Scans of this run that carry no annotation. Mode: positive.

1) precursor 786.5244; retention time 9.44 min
peak_list = [(87.044, 14), (117.089, 17), (144.078, 9), (157.098, 11), (175.130, 12), (186.120, 8), (291.213, 11), (389.247, 21), (429.271, 8), (447.284, 24), (448.285, 11), (505.324, 17), (563.366, 16), (564.367, 14), (621.401, 18), (679.450, 22), (727.781, 10), (737.495, 11), (766.153, 14), (766.486, 24), (766.830, 9), (786.523, 1000)]

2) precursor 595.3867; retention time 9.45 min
peak_list = [(89.059, 50), (97.064, 34), (99.077, 36), (117.089, 50), (133.082, 47), (157.120, 33), (233.173, 32), (289.158, 40), (312.316, 38), (313.192, 41), (331.199, 28), (388.238, 30), (389.241, 45), (391.228, 38), (409.751, 31), (447.286, 41), (521.325, 43), (533.342, 29), (565.349, 33), (592.490, 29), (593.359, 33), (595.385, 1000)]

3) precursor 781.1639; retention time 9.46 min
peak_list = [(117.089, 55), (166.084, 59), (175.130, 54), (186.121, 55), (210.119, 47), (233.171, 42), (264.175, 45), (331.202, 50), (389.243, 63), (390.243, 46), (447.284, 126), (505.321, 96), (563.364, 79), (564.366, 40), (621.406, 127), (679.442, 72), (680.438, 39), (726.791, 68), (727.107, 49), (734.444, 42), (737.480, 51), (781.166, 1000)]

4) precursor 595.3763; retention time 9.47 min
peak_list = [(115.069, 26), (233.168, 19), (275.135, 22), (313.190, 22), (322.203, 19), (347.189, 23), (351.214, 20), (359.205, 22), (389.236, 63), (391.220, 30), (405.247, 23), (433.265, 31), (447.279, 23), (475.280, 41), (475.782, 21), (503.307, 19), (505.313, 25), (521.306, 24), (563.358, 28), (579.345, 42), (592.648, 28), (595.374, 1000)]

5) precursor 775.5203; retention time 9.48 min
peak_list = [(115.073, 220), (117.088, 654), (175.127, 511), (186.116, 247), (197.108, 196), (233.166, 412), (313.187, 248), (331.198, 602), (389.236, 768), (390.241, 369), (447.278, 1000), (448.281, 292), (503.302, 196), (505.315, 642), (506.330, 226), (563.356, 723), (621.395, 611), (622.397, 270), (679.433, 396), (680.439, 197), (737.476, 454), (751.802, 269)]

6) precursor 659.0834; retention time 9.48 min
peak_list = [(115.071, 22), (117.086, 19), (157.120, 17), (320.165, 17), (366.211, 20), (391.217, 17), (392.225, 22), (395.237, 22), (410.256, 31), (429.272, 20), (447.289, 20), (463.267, 30), (497.310, 22), (505.316, 22), (535.327, 24), (593.365, 23), (639.375, 17), (653.391, 26), (656.386, 38), (657.053, 22), (659.080, 1000)]

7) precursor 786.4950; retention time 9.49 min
peak_list = [(115.067, 6), (117.083, 16), (157.093, 6), (157.112, 9), (175.122, 7), (186.113, 9), (331.190, 8), (371.216, 8), (389.231, 16), (390.231, 7), (447.268, 18), (448.271, 11), (505.302, 14), (563.346, 12), (564.348, 6), (621.386, 16), (679.419, 18), (680.434, 7), (737.462, 7), (766.471, 7), (767.128, 8), (786.495, 1000)]

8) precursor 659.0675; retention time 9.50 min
peak_list = [(99.074, 12), (133.081, 14), (173.105, 11), (177.103, 14), (244.146, 13), (347.185, 16), (374.205, 15), (389.233, 24), (425.230, 21), (461.256, 13), (463.249, 11), (479.238, 12), (483.284, 17), (505.304, 17), (512.787, 11), (535.314, 17), (552.314, 13), (595.328, 12), (639.868, 14), (656.390, 17), (657.402, 12), (659.068, 1000)]

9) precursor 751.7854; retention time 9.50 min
peak_list = [(99.076, 17), (115.067, 23), (165.096, 15), (173.087, 17), (449.245, 30), (451.225, 20), (455.261, 17), (469.263, 16), (484.265, 18), (493.270, 16), (497.290, 20), (525.246, 15), (565.314, 23), (584.848, 15), (621.389, 18), (692.422, 21), (695.419, 17), (697.427, 25), (698.076, 19), (702.760, 15), (749.456, 17), (751.787, 1000)]

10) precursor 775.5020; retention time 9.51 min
peak_list = [(115.068, 295), (117.084, 808), (157.093, 289), (157.113, 335), (175.124, 574), (186.113, 380), (233.162, 375), (313.182, 306), (389.228, 718), (447.267, 1000), (448.267, 361), (505.304, 754), (506.314, 384), (563.345, 989), (619.363, 329), (621.384, 624), (679.421, 602), (737.456, 565), (751.444, 428), (751.782, 442), (752.122, 409), (752.447, 315)]

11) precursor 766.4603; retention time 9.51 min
peak_list = [(87.038, 47), (99.075, 53), (108.080, 64), (117.085, 93), (144.070, 36), (175.125, 68), (177.105, 49), (210.104, 30), (233.164, 43), (390.196, 37), (447.266, 31), (475.255, 38), (564.819, 42), (637.385, 29), (643.379, 38), (683.367, 31), (719.745, 29), (722.095, 33), (722.441, 36), (737.441, 29), (764.104, 37), (766.461, 1000)]

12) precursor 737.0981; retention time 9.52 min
peak_list = [(97.055, 19), (117.082, 26), (133.076, 21), (173.087, 14), (233.161, 17), (305.130, 18), (349.163, 13), (374.697, 13), (389.197, 12), (391.207, 20), (417.229, 17), (439.239, 13), (461.250, 17), (490.284, 19), (519.293, 19), (579.324, 21), (607.358, 13), (688.735, 15), (734.415, 17), (735.078, 13), (735.447, 14), (737.099, 1000)]

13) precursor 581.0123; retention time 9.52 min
peak_list = [(87.037, 23), (117.081, 35), (263.850, 29), (289.146, 23), (317.173, 24), (331.189, 23), (361.192, 24), (389.223, 45), (395.221, 31), (433.249, 28), (447.262, 49), (448.263, 25), (477.273, 28), (505.293, 27), (563.324, 26), (564.336, 27), (579.306, 101), (581.012, 1000)]

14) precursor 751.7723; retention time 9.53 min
peak_list = [(117.083, 23), (133.076, 23), (144.061, 25), (188.091, 21), (210.101, 30), (221.128, 22), (432.737, 22), (454.241, 21), (461.762, 24), (498.292, 25), (534.300, 20), (548.313, 21), (556.323, 27), (625.350, 22), (679.370, 20), (683.354, 35), (707.407, 39), (708.906, 21), (709.420, 26), (748.755, 29), (749.428, 27), (751.772, 1000)]

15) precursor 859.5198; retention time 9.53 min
peak_list = [(117.084, 12), (157.110, 20), (175.120, 12), (186.112, 22), (215.132, 12), (371.202, 11), (389.221, 21), (447.255, 12), (491.283, 11), (506.298, 11), (535.314, 16), (563.330, 18), (607.358, 15), (621.371, 20), (651.376, 22), (679.403, 15), (709.426, 20), (767.466, 12), (796.489, 11), (815.467, 16), (857.047, 13), (859.521, 1000)]

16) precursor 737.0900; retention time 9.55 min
peak_list = [(115.066, 25), (117.083, 16), (133.076, 28), (157.110, 19), (166.077, 26), (360.182, 15), (361.189, 20), (389.197, 15), (417.228, 16), (419.231, 19), (424.239, 29), (447.236, 23), (475.264, 18), (549.323, 18), (565.308, 16), (623.358, 26), (651.396, 17), (683.721, 18), (688.726, 18), (713.883, 16), (733.428, 18), (737.090, 1000)]

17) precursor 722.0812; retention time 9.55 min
peak_list = [(133.075, 23), (157.108, 16), (175.120, 17), (245.131, 15), (347.173, 22), (363.173, 15), (381.199, 16), (405.215, 18), (432.225, 16), (465.229, 16), (498.239, 17), (505.268, 15), (523.267, 16), (541.297, 20), (556.301, 17), (593.343, 15), (668.051, 16), (673.718, 29), (681.393, 20), (719.398, 24), (720.066, 17), (722.081, 1000)]

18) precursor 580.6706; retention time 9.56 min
peak_list = [(117.080, 52), (147.101, 30), (166.077, 25), (184.875, 25), (313.171, 30), (361.189, 25), (386.875, 25), (419.228, 26), (424.750, 29), (433.243, 33), (434.720, 25), (453.765, 35), (477.263, 31), (489.304, 29), (521.151, 31), (525.301, 26), (563.313, 35), (580.671, 1000)]

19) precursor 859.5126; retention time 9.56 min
peak_list = [(117.082, 26), (157.096, 16), (161.104, 20), (186.106, 20), (230.124, 17), (244.142, 16), (313.176, 15), (389.220, 17), (447.243, 21), (505.293, 18), (535.293, 20), (709.418, 17), (710.398, 16), (737.430, 18), (800.447, 22), (800.785, 18), (814.787, 18), (815.127, 70), (815.460, 26), (815.800, 19), (857.840, 22), (859.512, 1000)]

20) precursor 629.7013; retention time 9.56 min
peak_list = [(108.078, 22), (115.064, 19), (117.079, 22), (166.081, 22), (166.113, 21), (205.126, 23), (333.159, 20), (347.177, 37), (375.206, 24), (377.182, 22), (387.205, 25), (389.216, 23), (447.257, 40), (491.283, 20), (505.294, 35), (563.315, 24), (563.367, 21), (565.298, 20), (621.363, 22), (627.844, 104), (628.104, 106), (629.699, 1000)]

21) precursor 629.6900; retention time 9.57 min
peak_list = [(87.035, 19), (175.113, 33), (361.183, 19), (377.172, 22), (395.212, 20), (410.214, 18), (417.223, 18), (433.228, 19), (435.219, 17), (445.227, 21), (446.733, 21), (447.244, 33), (468.252, 27), (505.277, 19), (506.286, 19), (507.262, 21), (549.301, 17), (563.321, 22), (593.322, 19), (627.835, 38), (628.093, 58), (629.690, 1000)]

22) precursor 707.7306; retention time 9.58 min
peak_list = [(101.090, 16), (117.079, 54), (177.094, 25), (235.132, 15), (361.179, 18), (389.187, 16), (391.181, 15), (393.173, 17), (421.193, 17), (449.224, 15), (461.242, 21), (468.240, 14), (483.253, 16), (548.297, 14), (579.321, 15), (592.838, 14), (637.345, 31), (659.365, 17), (659.711, 17), (667.352, 16), (705.040, 21), (707.730, 1000)]

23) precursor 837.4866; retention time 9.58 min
peak_list = [(117.078, 22), (157.107, 14), (175.114, 11), (186.105, 13), (375.196, 21), (389.209, 9), (447.246, 27), (505.280, 19), (549.303, 16), (554.313, 9), (563.315, 14), (607.338, 10), (622.352, 9), (670.381, 11), (723.419, 14), (781.449, 9), (785.435, 10), (785.768, 11), (814.785, 17), (815.119, 17), (815.452, 18), (837.488, 1000)]

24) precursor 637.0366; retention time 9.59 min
peak_list = [(117.080, 611), (133.073, 655), (157.108, 429), (233.150, 453), (331.172, 640), (371.204, 731), (377.178, 482), (389.209, 405), (403.202, 563), (409.224, 408), (431.226, 482), (432.226, 590), (432.734, 506), (435.213, 472), (447.247, 1000), (461.747, 516), (490.252, 472), (505.284, 837), (526.288, 523), (609.316, 480), (621.352, 523), (634.347, 616)]

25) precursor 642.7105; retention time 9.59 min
peak_list = [(89.051, 389), (117.078, 496), (133.072, 494), (197.097, 391), (319.141, 372), (371.198, 372), (374.189, 642), (377.175, 382), (389.209, 721), (409.226, 315), (447.248, 461), (461.244, 456), (505.281, 998), (516.294, 418), (519.272, 334), (549.316, 320), (609.321, 430), (621.357, 494), (639.355, 1000), (640.033, 408)]

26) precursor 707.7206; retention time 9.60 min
peak_list = [(117.077, 24), (133.071, 30), (175.116, 17), (261.099, 12), (333.154, 15), (371.194, 12), (377.171, 12), (405.202, 18), (410.707, 13), (419.203, 14), (446.742, 18), (447.228, 12), (454.729, 14), (463.230, 16), (579.302, 17), (593.312, 14), (609.312, 14), (675.616, 14), (683.344, 13), (705.379, 20), (705.738, 14), (707.720, 1000)]

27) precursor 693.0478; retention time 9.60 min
peak_list = [(89.050, 18), (133.071, 19), (177.096, 19), (333.148, 16), (381.194, 17), (403.194, 24), (405.195, 24), (410.213, 19), (417.221, 22), (419.218, 20), (439.226, 31), (446.240, 16), (449.222, 18), (619.331, 17), (637.340, 18), (644.026, 17), (644.685, 30), (645.019, 18), (675.638, 17), (690.374, 27), (690.877, 23), (693.047, 1000)]

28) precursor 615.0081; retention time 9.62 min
peak_list = [(87.033, 27), (117.077, 42), (313.164, 23), (331.168, 31), (333.152, 23), (347.168, 25), (388.706, 17), (389.203, 22), (391.184, 18), (405.201, 20), (419.211, 24), (445.230, 19), (446.231, 18), (447.238, 17), (449.216, 26), (505.275, 29), (507.258, 18), (521.268, 28), (533.279, 18), (595.066, 21), (613.306, 18), (615.006, 1000)]

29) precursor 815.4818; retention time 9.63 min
peak_list = [(117.079, 16), (157.106, 11), (175.117, 15), (186.109, 10), (215.127, 6), (233.155, 11), (389.211, 17), (447.249, 22), (505.286, 20), (563.324, 22), (564.328, 8), (621.361, 17), (623.368, 6), (679.395, 10), (680.393, 6), (737.428, 14), (770.766, 12), (771.099, 13), (771.427, 15), (771.761, 6), (795.466, 6), (815.481, 1000)]

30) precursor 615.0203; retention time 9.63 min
peak_list = [(108.074, 15), (117.081, 26), (233.151, 16), (313.172, 20), (342.178, 15), (347.172, 15), (351.189, 17), (389.210, 32), (395.213, 26), (417.227, 14), (446.243, 19), (447.253, 28), (463.243, 17), (475.768, 20), (503.262, 16), (505.286, 26), (563.321, 20), (579.320, 14), (593.315, 15), (604.803, 13), (612.829, 13), (615.019, 1000)]

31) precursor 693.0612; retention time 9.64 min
peak_list = [(99.072, 9), (117.079, 19), (133.072, 11), (177.099, 10), (255.135, 10), (313.169, 12), (361.188, 10), (381.201, 10), (389.213, 9), (391.190, 10), (409.725, 9), (417.218, 10), (419.217, 13), (424.228, 12), (432.223, 9), (482.256, 9), (498.260, 10), (504.278, 9), (533.292, 10), (591.313, 9), (676.126, 10), (693.060, 1000)]

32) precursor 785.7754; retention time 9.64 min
peak_list = [(99.071, 23), (133.072, 19), (166.075, 35), (175.120, 21), (205.127, 19), (368.168, 18), (396.209, 23), (425.216, 19), (433.218, 19), (439.232, 20), (440.225, 18), (440.735, 29), (447.263, 20), (505.274, 24), (570.819, 21), (577.332, 19), (625.315, 23), (731.739, 36), (732.440, 19), (737.079, 35), (741.422, 26), (785.778, 1000)]

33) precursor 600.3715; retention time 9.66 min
peak_list = [(87.039, 27), (89.056, 25), (99.075, 26), (101.091, 23), (108.080, 55), (139.062, 24), (172.104, 27), (186.112, 28), (231.105, 23), (331.181, 33), (361.202, 22), (389.228, 45), (419.232, 30), (447.272, 28), (451.770, 23), (463.266, 34), (505.304, 38), (511.799, 25), (563.344, 33), (593.356, 24), (597.682, 27), (600.369, 1000)]

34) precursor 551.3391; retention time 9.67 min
peak_list = [(98.092, 39), (151.071, 41), (184.888, 39), (212.999, 39), (293.162, 42), (313.190, 46), (326.873, 48), (331.204, 47), (351.207, 42), (371.719, 41), (389.227, 90), (439.525, 51), (446.265, 59), (447.270, 101), (467.771, 41), (505.328, 61), (535.253, 53), (549.260, 43), (551.337, 1000)]

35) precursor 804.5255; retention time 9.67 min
peak_list = [(115.070, 352), (117.085, 969), (175.125, 625), (233.165, 461), (331.189, 283), (389.231, 575), (447.268, 1000), (448.273, 332), (505.305, 758), (506.306, 282), (561.329, 328), (563.345, 617), (621.383, 571), (679.424, 566), (737.461, 448), (756.128, 329), (756.795, 313), (757.127, 306), (795.498, 376), (800.819, 293), (801.140, 359), (801.488, 301)]

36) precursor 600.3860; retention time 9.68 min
peak_list = [(108.084, 20), (115.073, 15), (117.087, 17), (137.102, 15), (175.127, 26), (375.224, 15), (387.224, 15), (389.232, 35), (395.231, 16), (419.253, 43), (424.260, 27), (447.280, 42), (453.294, 18), (463.272, 15), (477.291, 24), (505.321, 25), (506.326, 18), (524.314, 14), (563.359, 20), (593.370, 20), (598.354, 17), (600.384, 1000)]

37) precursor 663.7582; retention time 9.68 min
peak_list = [(99.077, 23), (115.071, 18), (117.088, 37), (133.081, 26), (157.119, 22), (197.104, 24), (389.239, 23), (419.258, 15), (424.760, 18), (433.261, 20), (447.280, 16), (449.259, 16), (460.278, 19), (477.283, 20), (482.803, 19), (489.295, 19), (507.303, 21), (535.329, 17), (551.326, 16), (615.729, 17), (637.399, 20), (663.757, 1000)]

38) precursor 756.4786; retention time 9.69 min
peak_list = [(115.071, 14), (133.083, 14), (233.168, 13), (333.169, 13), (349.176, 15), (374.211, 14), (387.222, 14), (405.238, 13), (424.758, 14), (447.264, 14), (469.275, 18), (475.290, 16), (490.312, 20), (497.306, 18), (623.381, 15), (681.418, 19), (702.129, 13), (707.445, 18), (707.783, 36), (708.112, 23), (712.432, 17), (756.479, 1000)]

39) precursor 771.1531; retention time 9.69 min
peak_list = [(117.087, 27), (175.127, 29), (233.171, 19), (432.244, 32), (453.770, 19), (461.286, 19), (476.280, 28), (490.799, 19), (504.806, 20), (506.313, 18), (557.325, 21), (678.086, 24), (693.446, 22), (709.452, 19), (716.779, 22), (717.112, 19), (722.461, 21), (726.802, 24), (765.858, 24), (767.489, 25), (767.794, 19), (771.154, 1000)]

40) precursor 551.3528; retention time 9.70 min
peak_list = [(114.000, 72), (133.083, 50), (202.015, 46), (221.005, 50), (282.815, 51), (331.202, 50), (342.725, 48), (350.226, 45), (371.232, 45), (380.748, 50), (422.235, 51), (447.282, 62), (493.750, 65), (505.312, 106), (525.324, 47), (527.075, 69), (546.134, 55), (546.352, 47), (548.091, 53), (551.355, 1000)]

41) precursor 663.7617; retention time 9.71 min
peak_list = [(115.074, 13), (117.088, 19), (233.170, 19), (371.233, 12), (373.226, 12), (389.243, 10), (391.223, 11), (409.256, 12), (417.251, 13), (421.227, 15), (424.766, 14), (431.772, 12), (433.265, 12), (447.288, 14), (463.278, 12), (467.300, 11), (477.291, 11), (491.307, 13), (505.321, 16), (621.403, 15), (653.387, 12), (663.762, 1000)]

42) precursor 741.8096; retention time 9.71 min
peak_list = [(117.090, 18), (175.131, 18), (177.111, 14), (233.171, 14), (377.214, 13), (381.220, 14), (425.254, 15), (446.784, 15), (447.272, 17), (454.278, 17), (461.776, 15), (468.290, 24), (555.350, 23), (688.100, 20), (692.782, 22), (693.112, 17), (721.464, 15), (723.476, 13), (738.142, 16), (739.116, 18), (739.464, 17), (741.810, 1000)]

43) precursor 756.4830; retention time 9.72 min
peak_list = [(133.081, 16), (144.072, 12), (175.130, 14), (177.109, 12), (202.118, 12), (389.239, 16), (410.254, 12), (440.256, 12), (475.282, 13), (476.280, 15), (476.785, 13), (482.303, 12), (492.305, 14), (512.310, 15), (549.818, 13), (678.107, 16), (702.442, 24), (709.444, 15), (753.176, 16), (753.483, 14), (754.129, 17), (756.483, 1000)]

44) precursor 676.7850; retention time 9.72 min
peak_list = [(117.089, 716), (133.084, 480), (175.132, 411), (363.188, 498), (367.208, 413), (389.242, 771), (396.235, 496), (421.228, 616), (425.254, 394), (429.271, 467), (438.278, 398), (447.284, 823), (461.276, 463), (505.325, 853), (512.314, 423), (563.359, 910), (595.354, 400), (621.403, 543), (673.089, 604), (673.429, 671), (673.761, 1000), (674.101, 819)]

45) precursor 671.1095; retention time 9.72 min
peak_list = [(117.088, 596), (133.083, 497), (144.074, 921), (175.127, 492), (177.110, 501), (305.150, 587), (338.192, 490), (363.192, 722), (367.211, 661), (389.241, 805), (396.236, 1000), (409.258, 603), (447.282, 664), (483.294, 664), (483.795, 584), (505.323, 485), (512.812, 492), (541.332, 603), (563.372, 680), (570.353, 682), (648.752, 640), (649.082, 873)]

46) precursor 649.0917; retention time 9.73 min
peak_list = [(87.041, 17), (99.078, 18), (108.082, 22), (117.089, 14), (133.083, 19), (197.110, 14), (233.170, 19), (313.191, 20), (333.184, 23), (375.235, 20), (378.211, 15), (389.240, 15), (391.224, 25), (419.254, 16), (447.283, 19), (449.269, 13), (453.286, 16), (493.291, 17), (563.370, 18), (609.367, 16), (621.405, 14), (649.089, 1000)]

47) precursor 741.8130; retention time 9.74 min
peak_list = [(89.058, 11), (115.072, 13), (117.090, 13), (133.083, 14), (177.107, 13), (425.260, 15), (481.245, 12), (498.301, 12), (512.312, 13), (534.334, 12), (562.348, 15), (563.349, 13), (564.364, 12), (570.365, 11), (593.384, 13), (678.445, 14), (687.448, 15), (688.105, 15), (693.124, 11), (693.442, 20), (737.485, 13), (741.813, 1000)]

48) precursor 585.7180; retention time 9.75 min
peak_list = [(99.076, 22), (117.091, 20), (291.212, 23), (315.194, 21), (331.200, 32), (372.227, 22), (373.224, 24), (375.227, 22), (389.244, 35), (433.268, 36), (438.271, 21), (467.298, 25), (487.316, 29), (489.313, 41), (505.329, 40), (563.360, 43), (583.867, 23), (585.717, 1000)]

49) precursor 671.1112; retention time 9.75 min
peak_list = [(117.088, 510), (305.151, 642), (313.192, 365), (363.193, 453), (380.239, 621), (389.247, 481), (395.227, 421), (409.262, 460), (421.234, 371), (425.255, 385), (425.752, 343), (447.289, 392), (454.272, 337), (454.775, 290), (483.295, 313), (505.320, 458), (537.318, 290), (541.344, 374), (648.759, 1000), (649.089, 491), (649.427, 600), (653.402, 322)]

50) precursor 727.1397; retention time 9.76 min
peak_list = [(103.034, 12), (133.084, 21), (177.109, 21), (233.172, 14), (388.241, 10), (396.235, 11), (410.250, 13), (417.258, 12), (419.256, 15), (424.258, 12), (432.262, 11), (468.299, 10), (475.293, 10), (505.319, 12), (548.352, 16), (555.341, 12), (563.353, 10), (665.435, 10), (678.106, 12), (678.788, 19), (711.443, 12), (727.140, 1000)]

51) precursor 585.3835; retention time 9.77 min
peak_list = [(331.204, 17), (371.232, 22), (372.234, 15), (402.255, 16), (433.263, 14), (447.286, 24), (467.317, 19), (491.313, 18), (505.323, 32), (549.348, 15), (550.351, 20), (583.869, 15), (585.383, 1000)]

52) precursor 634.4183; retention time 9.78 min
peak_list = [(101.097, 23), (108.083, 32), (115.072, 19), (117.089, 22), (133.085, 16), (361.216, 17), (373.230, 19), (389.245, 23), (405.240, 21), (447.287, 30), (449.269, 16), (491.311, 18), (505.323, 20), (562.356, 19), (579.364, 19), (621.405, 22), (631.400, 26), (631.648, 71), (631.898, 38), (632.146, 39), (632.400, 25), (634.415, 1000)]

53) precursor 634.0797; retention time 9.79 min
peak_list = [(99.077, 18), (117.088, 34), (175.132, 24), (330.199, 15), (347.196, 18), (380.237, 15), (389.244, 22), (391.222, 14), (405.262, 14), (417.253, 14), (447.285, 29), (487.317, 20), (503.305, 14), (505.324, 17), (563.366, 26), (586.048, 16), (621.403, 22), (631.397, 40), (631.645, 46), (631.895, 49), (632.149, 27), (634.078, 1000)]

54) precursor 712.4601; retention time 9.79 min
peak_list = [(117.089, 15), (133.086, 14), (191.123, 20), (359.216, 17), (377.202, 12), (388.231, 14), (391.219, 13), (403.242, 11), (417.253, 20), (419.254, 13), (446.276, 15), (450.260, 12), (461.278, 15), (463.280, 11), (504.311, 11), (521.319, 14), (663.757, 20), (664.090, 16), (709.446, 12), (709.483, 12), (710.461, 12), (712.461, 1000)]

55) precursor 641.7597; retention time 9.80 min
peak_list = [(117.089, 1000), (313.194, 461), (331.200, 362), (333.179, 739), (352.209, 485), (380.233, 405), (381.228, 602), (389.241, 727), (391.221, 643), (409.260, 605), (410.250, 410), (438.270, 369), (439.269, 864), (439.775, 427), (447.286, 899), (468.291, 487), (468.792, 429), (496.314, 467), (497.313, 492), (505.330, 551), (563.364, 362), (565.353, 371)]

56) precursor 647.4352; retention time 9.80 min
peak_list = [(99.079, 496), (157.119, 462), (333.182, 480), (371.234, 365), (380.242, 392), (381.230, 392), (391.223, 375), (409.255, 514), (410.250, 422), (438.282, 560), (439.768, 532), (447.283, 668), (468.786, 466), (497.312, 617), (505.327, 1000), (563.364, 502), (621.404, 365), (643.745, 402), (644.073, 974), (644.121, 380), (644.413, 492), (644.748, 365)]

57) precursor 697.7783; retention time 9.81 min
peak_list = [(117.088, 14), (157.116, 19), (285.159, 14), (381.718, 14), (395.744, 12), (439.264, 18), (447.273, 16), (453.275, 22), (460.273, 13), (475.291, 15), (477.287, 12), (482.798, 13), (483.302, 12), (497.307, 15), (607.384, 17), (648.742, 13), (649.411, 21), (657.389, 16), (681.410, 13), (695.094, 16), (695.435, 17), (697.777, 1000)]

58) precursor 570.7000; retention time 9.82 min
peak_list = [(117.087, 34), (157.089, 15), (233.169, 22), (313.192, 23), (331.202, 20), (371.237, 20), (380.238, 19), (389.239, 49), (390.246, 17), (409.248, 30), (409.758, 19), (438.276, 21), (445.267, 24), (447.279, 60), (467.293, 27), (503.300, 17), (505.320, 38), (506.330, 16), (545.355, 24), (563.358, 43), (566.477, 17), (570.700, 1000)]

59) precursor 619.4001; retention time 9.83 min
peak_list = [(115.072, 18), (117.089, 30), (175.127, 38), (186.119, 37), (233.166, 18), (255.149, 25), (317.168, 18), (331.202, 27), (371.221, 18), (380.236, 22), (389.240, 36), (390.245, 27), (424.258, 23), (447.279, 50), (463.277, 24), (477.290, 24), (477.972, 23), (505.320, 25), (539.986, 23), (593.368, 29), (607.387, 20), (619.397, 1000)]

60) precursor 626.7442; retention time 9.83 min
peak_list = [(89.059, 490), (117.087, 939), (233.170, 498), (347.193, 575), (351.214, 625), (359.212, 659), (380.234, 537), (380.733, 492), (388.231, 686), (389.240, 979), (405.233, 471), (409.254, 527), (417.251, 757), (438.276, 598), (446.271, 510), (447.275, 790), (463.274, 555), (467.295, 620), (475.289, 828), (496.817, 598), (504.314, 480), (505.318, 1000)]

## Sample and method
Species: Mus musculus
Mass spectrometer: maXis
Sample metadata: treatment stage: Treatment; method: C18 reverse phase, positive ESI LC-MS/MS; time: day of treatment: d1; treatment: pHMO in drinking water; material: feces
MassIVE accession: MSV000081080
